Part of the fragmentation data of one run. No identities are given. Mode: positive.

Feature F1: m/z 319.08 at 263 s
m/z (Th)	305.068	319.078
Abund	100	61

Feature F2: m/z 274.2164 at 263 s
m/z (Th)	57.071	67.055	68.063	79.055	91.055	95.086	105.070	107.086	110.060	119.086	133.101	152.107	166.122	167.130
Abund	100	32	37	29	37	15	28	27	21	18	45	19	19	46

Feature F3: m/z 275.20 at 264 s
m/z (Th)	55.055	57.071	67.055	68.063	79.055	91.055	105.070	107.049	107.086	119.086	133.101	147.117	167.130	275.200
Abund	34	100	53	35	50	60	66	34	42	59	79	48	38	62

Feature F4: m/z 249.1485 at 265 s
m/z (Th)	79.055	81.070	107.086	109.065	111.044	135.080	137.060	138.063	185.132
Abund	8	12	14	8	8	5	100	5	4

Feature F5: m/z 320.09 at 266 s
m/z (Th)	261.072	305.068	306.072
Abund	4	100	9

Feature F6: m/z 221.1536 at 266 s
m/z (Th)	81.070	93.070	95.086	109.065	109.101	111.044	119.086	133.101	137.060	147.117	161.096	175.148	185.132	203.143
Abund	14	7	9	10	7	13	7	7	100	8	14	17	6	12

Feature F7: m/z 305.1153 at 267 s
m/z (Th)	54.057	62.085	69.070	81.071	95.086	107.086	119.085	120.932	133.101	135.117	197.050	206.067	277.072	279.126
Abund	54	58	56	53	71	72	67	56	96	78	60	55	100	73

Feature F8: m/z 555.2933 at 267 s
m/z (Th)	214.898	289.141	290.143	307.139	308.143	325.149	417.849
Abund	4	94	5	100	16	19	5

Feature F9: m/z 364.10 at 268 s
m/z (Th)	157.015	174.990	185.011	189.005	213.006	213.042	239.021	251.058	253.036	323.080	340.093	341.089	342.092	349.094
Abund	5	8	11	19	5	10	11	6	10	12	14	100	7	22

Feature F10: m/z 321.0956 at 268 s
m/z (Th)	305.068	306.071	321.094
Abund	100	39	19

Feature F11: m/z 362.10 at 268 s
m/z (Th)	247.078	275.072	321.077	335.094	339.089	340.092
Abund	10	6	44	13	100	6

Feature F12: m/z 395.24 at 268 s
m/z (Th)	98.097	182.154	195.099	311.117	312.121	335.219
Abund	100	14	17	49	5	9

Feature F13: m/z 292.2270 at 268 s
m/z (Th)	57.071	63.940	67.055	79.055	81.070	91.055	93.070	95.086	105.070	107.086	110.060	119.086	131.086	133.101
Abund	100	24	58	40	35	62	47	38	65	29	31	34	26	56

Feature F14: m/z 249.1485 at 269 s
m/z (Th)	79.055	81.070	107.086	109.065	111.044	135.080	137.060	138.063	151.075
Abund	8	12	16	8	8	6	100	4	4

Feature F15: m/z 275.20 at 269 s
m/z (Th)	57.071	67.055	79.055	81.070	91.055	93.070	95.086	105.070	107.086	119.086	133.101	147.117	159.117	275.200
Abund	58	41	37	40	68	33	42	84	36	86	100	84	46	82

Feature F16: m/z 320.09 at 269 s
m/z (Th)	305.068	306.071	320.090
Abund	100	9	46

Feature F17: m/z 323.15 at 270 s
m/z (Th)	134.060	292.096	293.100	304.133	307.120	308.124	323.147
Abund	4	59	18	6	15	5	100

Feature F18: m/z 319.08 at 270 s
m/z (Th)	63.938	260.070	305.068	319.079
Abund	3	3	64	100

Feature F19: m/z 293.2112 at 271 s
m/z (Th)	67.055	69.070	71.086	79.055	81.070	93.070	95.050	95.086	99.081	107.049	151.112	161.096	163.112	177.127
Abund	31	24	72	22	28	39	28	32	25	30	100	30	31	41

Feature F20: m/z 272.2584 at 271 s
m/z (Th)	57.071	58.066	71.086	85.102	104.071	272.258
Abund	20	36	10	5	56	100

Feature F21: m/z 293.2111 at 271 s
m/z (Th)	67.055	69.070	71.086	79.055	81.070	93.070	95.049	95.086	99.081	107.086	151.112	161.096	163.112	177.127
Abund	38	24	59	30	40	47	30	43	31	26	100	24	28	35

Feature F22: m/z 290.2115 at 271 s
m/z (Th)	57.034	57.071	67.055	91.055	93.070	95.049	109.065	117.070	131.085	143.086	145.065	161.096	168.138	189.127
Abund	100	22	13	15	17	14	19	43	21	15	14	28	20	13

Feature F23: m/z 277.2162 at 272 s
m/z (Th)	67.055	69.070	79.055	81.070	93.070	95.086	107.086	109.101	119.086	121.101	133.101	135.117	149.132	277.216
Abund	37	28	52	64	100	55	82	30	23	87	24	68	38	31

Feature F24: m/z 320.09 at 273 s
m/z (Th)	305.068	306.071	320.091
Abund	100	9	45

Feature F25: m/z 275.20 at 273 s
m/z (Th)	57.071	67.055	79.055	81.070	91.055	93.070	95.086	105.070	107.086	119.086	133.101	147.117	159.116	275.199
Abund	70	33	31	41	44	32	36	58	42	66	100	45	35	46

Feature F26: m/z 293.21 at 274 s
m/z (Th)	55.055	57.071	67.055	79.055	81.070	91.055	93.070	95.049	95.086	105.070	107.086	119.086	133.101	151.112
Abund	32	87	50	40	78	42	56	72	66	36	52	46	46	100

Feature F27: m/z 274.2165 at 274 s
m/z (Th)	57.071	67.055	81.070	91.055	93.070	95.086	105.070	107.086	119.086	133.101	147.117	159.117	175.148	274.216
Abund	70	33	33	35	29	30	68	34	61	100	36	30	29	32

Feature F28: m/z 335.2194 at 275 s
m/z (Th)	60.905	81.070	97.102	107.086	109.101	119.086	123.066	128.859	207.081	319.083	335.219
Abund	4	5	6	7	5	4	4	4	4	7	100

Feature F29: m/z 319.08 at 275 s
m/z (Th)	305.068	319.080
Abund	100	64

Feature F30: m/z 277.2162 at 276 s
m/z (Th)	67.055	69.070	71.086	79.055	81.070	93.070	95.086	107.086	109.101	119.086	121.101	133.101	135.117	277.216
Abund	52	32	30	50	71	100	59	65	29	32	65	30	69	40

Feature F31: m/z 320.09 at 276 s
m/z (Th)	305.068	306.071	320.091
Abund	100	8	45

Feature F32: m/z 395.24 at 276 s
m/z (Th)	98.097	99.100	177.054	182.153	195.099	311.117	395.238
Abund	100	4	5	16	7	57	6

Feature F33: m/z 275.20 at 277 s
m/z (Th)	57.071	67.055	81.070	91.055	93.070	95.086	105.070	107.086	119.086	131.086	133.101	147.117	159.116	275.200
Abund	62	31	32	47	40	39	69	43	78	29	100	66	29	74

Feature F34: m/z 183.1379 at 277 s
m/z (Th)	57.071	69.070	81.070	85.065	95.086	105.034	109.065	109.101	113.060	113.964	123.080	137.132	165.127	183.138
Abund	24	21	48	20	92	14	19	30	18	26	31	100	45	35

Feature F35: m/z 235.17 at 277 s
m/z (Th)	57.071	69.070	79.055	81.070	93.070	95.086	107.086	119.085	121.101	158.059	175.149	179.070	179.107	235.167
Abund	99	24	19	20	43	24	31	20	29	23	19	21	21	100

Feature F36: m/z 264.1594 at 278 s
m/z (Th)	57.071	93.034	95.049	111.044	123.044	124.047	149.023	166.050	264.159
Abund	17	5	21	10	99	4	26	100	14

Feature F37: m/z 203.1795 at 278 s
m/z (Th)	69.070	81.070	84.960	95.086	105.070	107.086	109.101	119.086	121.101	123.117	133.101	147.117	161.132	203.179
Abund	14	37	19	62	33	21	43	47	26	13	39	77	27	100

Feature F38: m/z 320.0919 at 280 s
m/z (Th)	305.068	306.071	320.091
Abund	100	8	47

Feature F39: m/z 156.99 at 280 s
m/z (Th)	74.938	78.997	92.948	97.008	106.992	115.964	125.003	126.956	133.975
Abund	34	5	11	11	24	100	33	4	21

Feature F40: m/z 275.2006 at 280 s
m/z (Th)	67.055	79.055	81.070	91.055	93.070	95.086	105.070	107.086	119.086	131.085	133.101	145.101	147.117	275.200
Abund	37	31	49	53	40	42	85	37	91	28	100	31	77	93

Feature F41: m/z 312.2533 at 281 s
m/z (Th)	57.071	67.055	69.034	69.070	74.097	81.070	84.045	93.070	95.086	107.085	109.101	140.106	142.123	149.060
Abund	88	40	29	94	100	55	50	68	55	38	35	34	35	54

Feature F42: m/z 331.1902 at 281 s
m/z (Th)	69.034	69.070	81.070	93.070	95.086	107.086	109.101	119.086	121.101	123.117	125.060	133.101	151.075	219.138
Abund	78	52	61	67	100	85	90	52	71	65	83	71	78	52

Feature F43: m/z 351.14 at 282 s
m/z (Th)	306.112	307.116	318.112	320.091	321.094	334.107	335.113	336.118	351.142
Abund	50	18	7	14	7	82	100	33	36

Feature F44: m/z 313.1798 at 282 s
m/z (Th)	57.070	69.034	69.070	74.097	81.070	93.070	95.086	107.086	119.086	121.065	149.060	149.096	164.119	189.128
Abund	13	15	17	10	13	49	14	16	12	50	100	31	13	12

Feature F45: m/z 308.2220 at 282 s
m/z (Th)	57.071	67.055	74.097	79.055	81.034	81.070	91.055	93.070	95.086	103.054	105.070	121.065	149.060	222.149
Abund	22	10	12	14	18	8	7	16	7	7	21	21	14	100

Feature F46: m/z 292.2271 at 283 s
m/z (Th)	57.071	60.045	66.047	67.055	74.097	79.055	81.070	83.050	91.055	93.070	95.086	109.101	115.099	131.085
Abund	78	33	36	100	43	37	54	54	35	44	91	34	98	36

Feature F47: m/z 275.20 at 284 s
m/z (Th)	67.055	81.070	91.055	93.070	95.086	105.070	107.086	119.086	131.086	133.101	145.101	147.117	159.117	275.200
Abund	24	38	42	28	34	74	29	65	22	100	29	56	21	60

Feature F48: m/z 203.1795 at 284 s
m/z (Th)	81.070	93.070	95.086	105.070	107.086	109.101	119.086	121.101	123.117	133.101	147.117	161.132	175.148	203.179
Abund	18	10	56	20	28	37	23	17	7	27	46	19	8	100

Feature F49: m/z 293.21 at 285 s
m/z (Th)	57.034	57.070	67.055	79.055	81.070	91.054	93.070	95.050	95.086	105.070	107.049	107.086	119.086	147.080
Abund	68	47	50	34	50	37	35	36	40	30	54	40	100	57

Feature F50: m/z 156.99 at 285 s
m/z (Th)	74.938	92.948	97.008	106.992	115.964	125.003	133.975
Abund	33	10	8	19	100	26	19

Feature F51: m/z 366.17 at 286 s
m/z (Th)	137.060	268.061	282.112	298.109	308.091	310.107	311.111	323.115	324.123	336.123	337.127	338.175	351.147	366.170
Abund	2	2	3	2	4	40	3	2	4	25	3	6	2	100

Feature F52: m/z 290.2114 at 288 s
m/z (Th)	55.055	57.070	67.055	79.055	81.070	91.055	93.070	95.086	105.070	107.049	107.086	109.065	119.086	131.086
Abund	19	20	21	40	84	19	27	22	21	53	29	100	18	29

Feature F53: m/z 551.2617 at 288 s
m/z (Th)	159.042	262.118	277.104	359.145	379.114	453.188	467.166	481.183	482.189	483.193
Abund	34	17	9	8	8	25	9	100	50	9

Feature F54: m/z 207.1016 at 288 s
m/z (Th)	115.964	133.101	133.974	161.096	162.099	179.107	184.969	189.091	190.095	207.101
Abund	28	6	6	64	5	8	6	100	7	29

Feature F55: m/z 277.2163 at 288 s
m/z (Th)	67.055	79.055	81.070	93.070	95.086	105.070	107.086	109.101	119.086	121.101	133.101	135.117	149.133	277.216
Abund	69	52	76	100	64	32	75	48	34	75	29	78	36	91

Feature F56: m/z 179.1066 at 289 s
m/z (Th)	81.070	91.054	93.070	95.086	105.070	107.086	109.065	109.101	133.101	137.060	155.975	161.096	174.985	179.106
Abund	19	7	7	10	17	10	7	7	30	23	17	24	9	100

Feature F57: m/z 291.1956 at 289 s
m/z (Th)	57.071	67.055	79.055	81.070	85.065	93.070	95.086	107.049	107.086	109.065	119.086	131.085	137.096	163.111
Abund	100	44	39	63	75	38	33	44	41	38	35	30	33	34

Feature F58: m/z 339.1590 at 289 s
m/z (Th)	103.054	105.070	107.049	131.049	133.065	135.080	148.052	161.059	163.075	176.083	177.086	191.070	283.096	298.120
Abund	17	5	22	13	6	11	4	28	76	100	5	11	6	9

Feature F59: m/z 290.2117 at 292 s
m/z (Th)	57.071	67.055	71.074	72.081	79.055	81.070	91.055	93.070	105.070	107.086	117.070	131.086	145.102	165.115
Abund	28	19	29	48	73	24	27	30	24	73	35	46	25	100

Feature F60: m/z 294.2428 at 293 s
m/z (Th)	55.055	57.071	67.055	79.055	81.070	83.086	93.070	95.086	107.086	110.060	119.085	166.123	167.130	168.138
Abund	27	100	64	32	46	27	56	59	30	26	26	35	26	27

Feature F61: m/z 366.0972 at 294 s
m/z (Th)	292.060	306.076	307.080	334.071	366.097
Abund	8	100	10	27	78

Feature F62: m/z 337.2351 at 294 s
m/z (Th)	67.055	79.055	81.070	83.086	93.070	95.086	107.086	109.101	121.101	131.085	133.101	135.044	337.235
Abund	7	5	9	6	5	10	8	5	7	5	5	5	100

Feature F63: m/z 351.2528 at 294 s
m/z (Th)	81.070	93.070	95.086	105.070	107.086	119.086	121.101	133.101	135.117	147.117	149.132	159.117	161.132	259.205
Abund	52	76	53	41	62	70	63	69	61	73	42	36	56	100

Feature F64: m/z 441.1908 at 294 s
m/z (Th)	64.049	81.034	135.044	137.060	149.023	151.039	157.065	187.075	191.070	201.054	203.070	284.067	307.097	325.105
Abund	18	8	38	21	15	100	19	9	7	13	20	9	7	9

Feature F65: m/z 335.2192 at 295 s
m/z (Th)	67.055	69.070	81.070	93.070	95.086	97.009	107.086	133.101	140.949	266.112	294.244	319.083	320.087	335.219
Abund	4	5	10	6	7	5	5	6	4	5	5	8	8	100

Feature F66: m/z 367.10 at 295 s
m/z (Th)	292.060	306.076	307.079	334.071	335.074	367.100
Abund	8	100	41	25	11	33

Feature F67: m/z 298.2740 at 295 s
m/z (Th)	55.055	56.050	67.055	69.070	79.055	81.070	83.086	93.070	95.086	109.101	121.101	250.253	262.252	280.263
Abund	28	22	56	40	32	71	34	29	61	29	22	37	22	100

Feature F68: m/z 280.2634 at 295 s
m/z (Th)	55.055	56.050	67.055	69.070	79.055	81.070	82.066	83.086	93.070	95.086	109.101	250.253	262.253	280.263
Abund	23	23	63	36	30	71	21	29	28	60	25	28	18	100

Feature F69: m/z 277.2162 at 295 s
m/z (Th)	55.055	67.055	69.070	79.055	81.070	93.070	95.086	107.086	109.101	121.101	133.101	135.117	149.132	277.216
Abund	24	48	29	56	61	100	53	75	30	69	27	62	34	57

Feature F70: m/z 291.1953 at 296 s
m/z (Th)	71.086	79.055	81.070	93.070	95.049	95.086	99.081	107.049	107.086	151.111	175.112	193.122	245.190	291.195
Abund	100	19	23	19	25	23	84	21	26	31	20	34	21	21

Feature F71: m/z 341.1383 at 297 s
m/z (Th)	131.049	137.060	163.075	175.075	187.075	189.091	211.075	231.081	239.070	263.106	270.088	271.096	291.101	323.127
Abund	23	100	17	16	27	14	14	16	27	35	27	35	74	14

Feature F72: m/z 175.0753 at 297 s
m/z (Th)	115.054	117.070	119.085	129.070	143.049	144.057	147.081	160.052	161.055	175.075
Abund	12	4	2	3	5	5	4	44	3	100

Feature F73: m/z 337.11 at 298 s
m/z (Th)	135.044	173.060	185.059	187.075	215.070	231.080	237.054	261.091	266.057	267.065	277.085	279.065	289.085	319.096
Abund	100	14	30	18	14	19	25	42	16	43	20	15	77	13

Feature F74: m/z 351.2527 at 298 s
m/z (Th)	67.055	81.070	93.070	95.086	105.070	107.086	119.086	121.101	133.101	135.117	147.117	149.132	161.132	259.205
Abund	43	52	78	49	52	59	70	63	86	65	92	41	71	100

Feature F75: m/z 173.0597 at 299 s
m/z (Th)	115.054	116.058	117.070	143.049	144.052	173.060
Abund	81	4	6	100	5	90

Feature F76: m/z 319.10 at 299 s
m/z (Th)	203.086	231.081	235.076	259.076	261.092	262.095	263.107	274.063	289.086	290.090	291.066	304.074	305.069	319.098
Abund	17	51	8	19	89	8	13	11	100	10	12	23	22	53

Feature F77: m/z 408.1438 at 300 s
m/z (Th)	333.099	334.106	348.123	349.126
Abund	12	6	100	10

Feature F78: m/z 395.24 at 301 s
m/z (Th)	98.097	109.026	110.034	123.042	166.096	182.154	193.120	197.201	209.115	251.126	252.133	253.140	311.117	312.120
Abund	100	45	15	6	6	16	4	4	16	28	75	25	51	4

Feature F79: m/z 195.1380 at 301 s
m/z (Th)	67.055	79.055	81.034	81.070	83.050	93.070	95.086	107.086	125.060	133.101	135.117	149.132	159.116	195.138
Abund	55	39	40	100	23	71	60	37	79	28	61	24	24	53

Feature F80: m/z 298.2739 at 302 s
m/z (Th)	55.055	56.050	67.055	69.070	79.055	81.070	83.086	93.070	95.086	97.102	109.101	121.101	250.253	280.263
Abund	34	23	66	55	29	67	37	36	69	27	34	22	31	100

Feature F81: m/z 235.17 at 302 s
m/z (Th)	57.070	67.055	69.070	81.070	93.070	95.086	105.071	107.086	119.086	121.101	133.102	135.117	147.117	235.168
Abund	28	20	10	26	32	29	15	21	17	10	16	10	10	100

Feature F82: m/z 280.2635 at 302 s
m/z (Th)	55.055	56.050	67.055	69.071	79.055	81.070	82.066	83.086	93.070	95.086	109.101	250.253	262.253	280.263
Abund	31	23	60	46	31	71	22	37	26	62	26	30	22	100

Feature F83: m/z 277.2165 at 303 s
m/z (Th)	67.055	69.070	79.055	81.070	93.070	95.086	107.086	109.102	119.086	121.101	133.101	135.117	149.132	277.216
Abund	47	24	47	60	100	41	64	29	25	49	25	51	28	45

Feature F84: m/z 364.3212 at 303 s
m/z (Th)	88.076	91.055	102.092	118.086	242.248	256.263	272.258	364.321
Abund	8	100	6	5	14	52	33	29

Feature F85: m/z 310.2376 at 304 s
m/z (Th)	57.071	67.055	74.097	79.055	81.034	81.070	93.070	95.086	98.097	105.070	111.081	121.065	152.107	222.149
Abund	43	24	13	18	17	20	22	14	14	18	17	17	12	100

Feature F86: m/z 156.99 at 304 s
m/z (Th)	74.938	92.948	97.008	106.992	115.964	125.003	133.975
Abund	31	10	7	17	100	24	20

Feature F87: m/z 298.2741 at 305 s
m/z (Th)	55.055	67.055	69.070	79.055	81.070	83.086	93.070	95.086	97.101	107.086	109.101	124.052	250.253	280.263
Abund	26	62	51	29	66	29	34	65	24	26	26	41	28	100

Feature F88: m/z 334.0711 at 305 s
m/z (Th)	69.070	81.070	250.049	263.059	276.066	290.081	291.053	294.076	304.061	306.076	307.079	318.076	319.083	334.071
Abund	1	1	1	1	1	1	4	1	1	11	1	3	3	100

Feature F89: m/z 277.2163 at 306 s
m/z (Th)	55.055	67.055	69.070	79.055	81.070	83.086	93.070	95.086	107.086	121.101	133.101	135.117	149.132	277.216
Abund	23	40	24	49	54	21	100	42	60	70	25	54	31	34

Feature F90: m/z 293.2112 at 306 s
m/z (Th)	67.055	69.070	81.070	91.055	93.070	95.086	105.070	107.086	119.086	133.101	145.101	147.117	275.200	293.210
Abund	55	86	80	43	58	58	56	46	49	70	39	49	100	39

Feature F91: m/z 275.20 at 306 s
m/z (Th)	67.055	69.070	81.070	91.055	93.070	95.086	105.070	107.086	119.086	131.086	133.101	145.101	147.117	275.200
Abund	36	32	52	37	41	37	68	39	64	36	76	38	72	100

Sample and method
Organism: Euphorbiaceae
Acquired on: Q-Exactive Plus
Preparation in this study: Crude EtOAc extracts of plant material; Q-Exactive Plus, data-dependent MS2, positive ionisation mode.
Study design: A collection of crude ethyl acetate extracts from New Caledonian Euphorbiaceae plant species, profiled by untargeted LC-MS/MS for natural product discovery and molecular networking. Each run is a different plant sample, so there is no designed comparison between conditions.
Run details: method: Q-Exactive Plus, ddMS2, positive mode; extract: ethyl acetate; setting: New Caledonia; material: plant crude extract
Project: New Caledonian Euphorbiaceae part1
